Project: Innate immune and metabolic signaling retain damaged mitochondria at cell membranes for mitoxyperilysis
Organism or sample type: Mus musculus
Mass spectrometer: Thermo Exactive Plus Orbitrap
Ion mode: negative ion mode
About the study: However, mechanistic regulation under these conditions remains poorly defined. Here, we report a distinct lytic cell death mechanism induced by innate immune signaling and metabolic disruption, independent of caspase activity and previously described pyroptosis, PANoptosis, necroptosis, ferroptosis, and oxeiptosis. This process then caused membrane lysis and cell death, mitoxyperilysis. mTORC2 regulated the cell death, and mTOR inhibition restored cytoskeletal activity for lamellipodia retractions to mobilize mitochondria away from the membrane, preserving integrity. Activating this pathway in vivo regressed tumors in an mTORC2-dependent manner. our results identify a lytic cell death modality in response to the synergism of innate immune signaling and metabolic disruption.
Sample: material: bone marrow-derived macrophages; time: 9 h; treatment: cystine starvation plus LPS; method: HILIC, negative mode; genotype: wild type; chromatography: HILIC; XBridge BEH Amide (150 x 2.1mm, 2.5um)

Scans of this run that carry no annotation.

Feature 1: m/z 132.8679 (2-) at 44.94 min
mass: 132.868; 132.930
Relative intensity: 1000; 104

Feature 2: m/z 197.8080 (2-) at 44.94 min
mass: 160.842; 162.839; 197.808
Relative intensity: 363; 1000; 568

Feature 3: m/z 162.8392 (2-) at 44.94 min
mass: 53.964; 62.654; 65.661; 72.143; 73.098; 81.906; 85.053; 88.611; 110.342; 119.050; 119.871; 121.205; 125.900; 137.202; 147.893; 162.839
Relative intensity: 8; 9; 7; 8; 8; 8; 9; 9; 8; 41; 8; 8; 17; 9; 10; 1000

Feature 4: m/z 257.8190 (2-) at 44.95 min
mass: 219.845; 221.842
Relative intensity: 414; 1000

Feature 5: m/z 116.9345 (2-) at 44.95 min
mass: 54.073; 58.473; 59.013; 60.349; 73.029; 85.063; 86.103; 87.045; 92.024; 97.754; 104.724; 105.290; 116.935
Relative intensity: 9; 8; 17; 9; 76; 9; 10; 16; 10; 10; 9; 10; 1000

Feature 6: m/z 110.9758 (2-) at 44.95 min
mass: 61.062; 65.958; 66.023; 67.019; 69.765; 75.021; 76.363; 79.957; 80.005; 80.965; 87.964; 90.902; 91.647; 95.952; 110.976; 112.995; 119.164
Relative intensity: 9; 8; 9; 12; 8; 9; 9; 133; 9; 9; 9; 12; 9; 38; 1000; 10; 9

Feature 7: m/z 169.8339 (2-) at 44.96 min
mass: 132.868; 134.865; 169.835
Relative intensity: 371; 1000; 204

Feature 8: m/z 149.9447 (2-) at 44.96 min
mass: 105.955; 133.016
Relative intensity: 1000; 89

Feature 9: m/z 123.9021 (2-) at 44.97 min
mass: 79.957; 123.902
Relative intensity: 6; 1000

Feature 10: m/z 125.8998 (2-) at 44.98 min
mass: 125.900; 125.929
Relative intensity: 1000; 47

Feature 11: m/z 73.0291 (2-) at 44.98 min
mass: 53.157; 54.981; 56.197; 56.552; 62.333; 63.198; 66.927; 70.899; 71.324; 73.029; 75.021; 76.461; 79.939
Relative intensity: 8; 6; 7; 7; 8; 8; 9; 8; 9; 1000; 7; 8; 8

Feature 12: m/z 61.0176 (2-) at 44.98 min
mass: 60.993; 61.018
Relative intensity: 6; 1000

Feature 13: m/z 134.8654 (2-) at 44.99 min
mass: 92.025; 134.865
Relative intensity: 5; 1000

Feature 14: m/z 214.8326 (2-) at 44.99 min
mass: 114.936; 116.935; 123.902; 125.900; 214.833
Relative intensity: 1000; 551; 213; 229; 214

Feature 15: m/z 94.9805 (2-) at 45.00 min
mass: 76.970; 94.981
Relative intensity: 1000; 592

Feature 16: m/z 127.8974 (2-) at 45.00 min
mass: 55.257; 67.696; 67.814; 74.974; 80.883; 82.208; 86.024; 101.236; 115.738; 127.897; 136.133; 144.014
Relative intensity: 7; 8; 8; 10; 8; 9; 17; 9; 8; 1000; 9; 9

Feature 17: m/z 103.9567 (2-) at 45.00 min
mass: 51.607; 57.962; 60.238; 67.545; 78.036; 78.281; 92.389; 93.306; 103.957; 112.270; 112.954
Relative intensity: 26; 25; 26; 26; 34; 28; 30; 31; 1000; 31; 32
